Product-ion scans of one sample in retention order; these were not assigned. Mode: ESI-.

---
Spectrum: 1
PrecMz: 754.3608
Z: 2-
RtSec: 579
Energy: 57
mz: [127.051, 129.067, 145.098, 154.099, 247.144, 312.168, 367.281, 385.290, 723.345, 732.350, 745.356, 745.855, 754.360, 1383.625]
I: [18, 4, 12, 4, 4, 4, 5, 6, 16, 33, 24, 10, 100, 4]

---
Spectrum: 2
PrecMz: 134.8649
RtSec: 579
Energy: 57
mz: [51.980, 59.072, 134.865]
I: [1, 1, 100]

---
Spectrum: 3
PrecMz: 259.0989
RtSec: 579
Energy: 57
mz: [78.959, 96.970, 138.980, 241.012]
I: [100, 10, 3, 6]

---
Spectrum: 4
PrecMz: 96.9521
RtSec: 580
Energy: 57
mz: [78.959]
I: [100]

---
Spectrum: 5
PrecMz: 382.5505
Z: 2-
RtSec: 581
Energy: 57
mz: [55.984, 78.959, 79.585, 96.969, 107.036, 134.047, 158.925, 226.609, 242.545, 315.024, 382.549, 686.138]
I: [3, 100, 2, 4, 5, 32, 7, 2, 3, 6, 8, 11]

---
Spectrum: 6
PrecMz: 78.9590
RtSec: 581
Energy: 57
mz: [62.964, 78.959]
I: [1, 100]

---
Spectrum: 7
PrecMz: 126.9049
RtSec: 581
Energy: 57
mz: [99.018, 104.061, 126.905]
I: [1, 1, 100]

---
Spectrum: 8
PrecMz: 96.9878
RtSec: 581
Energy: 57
mz: [78.959]
I: [100]

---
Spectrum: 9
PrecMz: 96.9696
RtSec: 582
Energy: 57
mz: [78.959, 96.970]
I: [100, 12]

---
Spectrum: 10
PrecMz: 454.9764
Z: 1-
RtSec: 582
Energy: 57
mz: [78.959, 96.970, 138.980, 259.022]
I: [100, 23, 8, 72]

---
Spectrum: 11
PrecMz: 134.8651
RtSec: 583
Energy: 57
mz: [59.454, 72.880, 134.865]
I: [2, 2, 100]

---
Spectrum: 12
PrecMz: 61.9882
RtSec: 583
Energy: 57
mz: [61.988]
I: [100]

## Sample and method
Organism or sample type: Homo sapiens
Instrument: Thermo Q Exactive HF hybrid Orbitrap
This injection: strain: A549; time: 4 days; treatment: mock infection (DMEM only); material: A549 cells; genotype: Human
Study: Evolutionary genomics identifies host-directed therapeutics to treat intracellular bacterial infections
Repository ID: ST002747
